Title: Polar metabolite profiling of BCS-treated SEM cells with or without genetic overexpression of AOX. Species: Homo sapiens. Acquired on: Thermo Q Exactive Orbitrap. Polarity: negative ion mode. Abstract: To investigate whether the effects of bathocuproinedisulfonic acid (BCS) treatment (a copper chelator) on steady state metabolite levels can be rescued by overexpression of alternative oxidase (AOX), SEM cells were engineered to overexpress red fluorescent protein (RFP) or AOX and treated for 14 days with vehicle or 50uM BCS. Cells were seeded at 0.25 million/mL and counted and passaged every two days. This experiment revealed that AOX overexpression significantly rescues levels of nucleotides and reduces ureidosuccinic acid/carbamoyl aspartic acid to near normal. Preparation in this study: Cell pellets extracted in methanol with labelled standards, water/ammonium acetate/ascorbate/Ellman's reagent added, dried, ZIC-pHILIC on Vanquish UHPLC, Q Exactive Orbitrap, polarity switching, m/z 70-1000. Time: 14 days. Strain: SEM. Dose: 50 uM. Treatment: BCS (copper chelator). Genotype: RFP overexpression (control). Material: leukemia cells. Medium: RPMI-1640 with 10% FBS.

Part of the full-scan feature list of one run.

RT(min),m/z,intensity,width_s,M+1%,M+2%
17.96,79.865,2.7e5,21,-,-
17.96,790.077,2.3e5,6,-,-
17.96,696.774,2.2e5,14,-,-
17.96,237.932,2.1e5,10,-,-
17.96,182.923,1.8e5,25,-,-
17.96,752.759,1.7e5,9,-,-
17.96,168.962,1.7e5,31,-,-
17.96,628.830,1.6e5,20,-,-
17.96,100.001,1.4e5,16,-,-
17.96,230.947,1.4e5,18,-,-
17.96,284.958,1.3e5,5,-,-
17.96,136.983,1.3e5,10,-,-
17.96,257.922,1.3e5,4,-,-
17.96,138.999,1.3e5,29,-,-
17.96,311.938,1.3e5,19,-,-
17.96,394.852,1.3e5,26,-,-
17.96,87.974,1.1e5,12,-,-
17.96,70.313,1.1e5,10,-,-
17.96,374.889,9.4e4,6,-,-
17.96,73.727,8.7e4,26,-,-
17.96,93.861,8.7e4,9,-,-
17.96,600.817,7.5e4,13,-,-
17.96,694.759,7.1e4,4,-,-
17.98,401.370,1.2e6,22,7,-
17.98,507.835,8.3e5,21,46,-
17.98,522.863,6.0e5,21,-,-
17.98,244.963,2.2e5,25,-,-
17.98,228.955,1.5e5,26,-,-
17.98,646.791,1.5e5,13,-,-
17.98,228.951,1.2e5,26,-,-
17.98,699.777,1.1e5,12,-,-
17.98,697.109,8.5e4,7,-,-
17.98,590.815,6.1e4,6,-,-
17.98,897.708,1.3e6,18,-,-
17.98,453.850,1.2e6,21,-,-
17.98,908.711,9.3e5,22,-,-
17.98,296.908,8.4e5,23,17,-
17.98,864.723,7.3e5,22,31,-
17.98,164.964,7.1e5,31,-,-
17.98,873.383,6.7e5,22,-,-
17.98,442.865,6.2e5,22,-,-
17.98,838.062,5.9e5,19,-,-
17.98,228.920,5.6e5,28,-,-
17.98,767.418,5.4e5,16,-,-
17.98,983.677,4.9e5,16,-,-
17.98,269.958,4.6e5,28,-,-
17.98,759.765,4.3e5,19,-,-
17.98,91.639,4.2e5,21,-,-
17.98,845.229,3.2e5,21,-,-
17.98,124.972,2.9e5,29,-,-
17.98,878.214,2.9e5,18,-,-
17.98,944.027,2.8e5,13,-,-
17.98,673.799,2.7e5,16,-,-
17.98,779.763,2.4e5,9,-,-
17.98,228.947,2.1e5,23,-,-
17.98,812.748,2.0e5,13,-,-
17.98,248.895,1.9e5,22,-,-
17.98,103.413,1.8e5,9,-,-
17.98,271.945,1.6e5,17,-,-
17.98,767.749,1.6e5,15,-,-
17.98,218.968,1.5e5,18,-,-
17.98,91.638,1.4e5,23,-,-
17.98,73.978,1.4e5,10,-,-
17.98,293.919,1.1e5,19,-,-
18.00,368.384,1.1e6,23,63,-
18.00,336.900,8.0e5,25,-,-
18.00,228.908,1.6e5,27,-,-
18.00,684.111,9.3e4,10,-,-
18.00,667.285,8.4e4,6,-,-
18.01,202.953,1.3e6,28,-,-
18.01,80.012,1.3e6,35,-,-
18.01,441.864,1.2e6,23,-,-
18.01,613.802,9.7e5,22,45,-
18.01,272.921,9.4e5,12,-,-
18.01,228.943,4.9e5,26,-,-
18.01,613.301,4.6e5,15,-,-
18.01,228.941,3.5e5,25,-,-
18.01,560.818,3.1e5,19,-,-
18.01,294.919,3.1e5,9,-,-
18.01,845.730,2.8e5,15,-,-
18.01,270.929,2.2e5,10,-,-
18.01,966.016,2.1e5,9,-,-
18.01,683.778,1.7e5,15,-,-
18.01,574.821,1.5e5,21,-,-
18.01,768.084,1.2e5,6,-,-
18.01,454.851,1.2e5,6,-,-
18.01,100.219,9.8e4,25,-,-
18.01,909.037,9.5e4,7,-,-
18.01,127.002,8.8e4,9,-,-
18.03,309.951,3.7e5,25,-,-
18.03,269.928,2.8e5,25,-,-
18.03,580.313,1.8e5,17,-,-
18.03,694.803,1.0e5,10,-,-
18.03,164.978,8.0e5,32,-,-
18.03,163.963,6.7e5,31,-,-
18.03,176.976,2.3e5,25,-,-
18.03,931.194,2.3e5,13,-,-
18.03,789.742,2.0e5,13,-,-
18.03,354.860,1.5e5,21,-,-
18.03,454.351,1.4e5,21,-,-
18.03,84.991,1.3e5,7,-,-
18.03,253.927,8.8e4,7,-,-
18.03,315.902,8.8e4,6,-,-
18.03,85.752,8.7e4,6,-,-
18.03,115.003,8.6e4,6,-,-
18.03,74.962,8.1e4,6,-,-
18.03,456.894,7.5e4,4,-,-
18.03,390.923,7.2e4,12,-,-
18.05,343.897,2.5e5,22,-,-
18.05,654.792,2.0e5,19,-,-
18.05,228.913,1.2e5,16,-,-
18.06,96.988,1.1e6,34,-,-
18.06,190.943,4.7e5,29,-,-
18.06,683.443,3.5e5,16,-,-
18.06,400.895,2.7e5,12,-,-
18.06,182.989,2.2e5,35,-,-
18.06,163.015,2.0e5,31,-,-
18.06,860.385,1.8e5,7,-,-
18.06,388.887,1.4e5,8,-,-
18.06,951.694,1.2e5,9,-,-
18.06,489.853,1.1e5,13,-,-
18.06,191.950,9.0e4,19,-,-
18.06,399.884,8.1e4,4,-,-
18.06,93.001,7.2e4,7,-,-
18.06,311.168,6.3e4,4,-,-
18.08,648.120,8.1e4,9,-,-
18.08,156.955,2.2e5,21,-,-
18.08,188.948,2.1e5,9,-,-
18.08,162.904,1.9e5,10,-,-
18.08,909.715,1.5e5,15,-,-
18.08,483.874,1.2e5,22,-,-
18.08,403.878,1.2e5,25,-,-
18.08,122.931,1.0e5,7,-,-
18.08,229.027,9.7e4,6,-,-
18.08,402.372,9.0e4,4,-,-
18.08,359.891,8.2e4,7,-,-
18.08,76.200,8.1e4,9,-,-
18.08,384.875,8.0e4,10,-,-
18.11,732.094,4.4e5,18,-,-
18.11,408.884,2.6e5,21,-,-
18.11,372.894,1.5e5,15,-,-
18.11,527.330,1.1e5,4,-,-
18.11,257.922,1.1e5,3,-,-
18.11,697.109,8.3e4,4,-,-
18.13,123.971,3.6e5,32,-,-
18.13,162.950,1.3e5,6,-,-
18.13,838.396,1.1e5,10,-,-
18.13,478.857,9.6e4,16,-,-
18.13,600.817,5.9e4,6,-,-
18.15,162.906,1.2e5,9,-,-
18.15,71.013,1.1e5,4,-,-
18.15,873.717,1.1e5,7,-,-
18.18,229.024,1.3e5,9,-,-
18.18,102.990,9.6e4,16,-,-
18.18,220.147,9.1e4,9,-,-
18.18,136.983,8.2e4,10,-,-
18.18,540.819,6.0e4,9,-,-
18.20,412.886,6.9e4,15,-,-
18.23,122.972,1.5e5,7,-,-
18.23,386.881,6.0e4,6,-,-
18.25,162.968,2.5e5,9,-,-
18.25,162.953,2.0e5,9,-,-
18.25,200.957,1.0e5,19,-,-
18.28,567.802,7.9e4,9,29,-
18.30,408.855,3.4e5,11,10,-
18.30,693.766,1.4e5,9,-,-
18.30,779.734,1.1e5,9,-,-
18.30,885.697,1.0e5,6,-,-
18.30,852.715,8.1e4,6,-,-
18.30,794.733,7.4e4,6,-,-
18.30,117.929,6.5e4,14,-,-
18.30,668.765,6.2e4,12,-,-
18.32,355.873,2.5e5,11,-,-
18.32,375.869,1.7e5,12,-,-
18.33,456.834,6.6e5,9,-,-
18.33,522.806,4.2e5,9,-,-
18.33,628.773,2.9e5,9,-,-
18.33,562.800,2.3e5,11,-,-
18.33,840.705,2.0e5,11,-,-
18.33,726.750,1.5e5,8,-,-
18.33,673.769,1.4e5,6,-,-
18.33,946.670,1.3e5,9,-,-
18.33,746.746,1.3e5,9,-,-
18.33,620.785,1.1e5,8,17,-
18.33,640.782,1.0e5,8,-,-
18.33,832.714,8.8e4,7,-,-
18.33,392.881,7.6e4,9,-,-
18.33,905.694,6.0e4,6,-,-
18.35,350.870,1.2e6,9,-,-
18.35,416.842,1.1e6,9,6,5
18.35,115.076,7.4e5,49,-,-
18.35,116.928,5.5e5,18,-,-
18.35,734.737,1.7e5,9,-,-
18.35,681.756,1.0e5,5,23,-
18.35,326.909,1.0e5,8,-,-
18.35,575.789,9.0e4,3,-,-
18.35,93.019,8.5e4,55,-,-
18.35,648.769,8.4e4,6,33,-
18.35,284.898,8.0e4,9,-,-
18.35,307.213,7.6e4,3,-,-
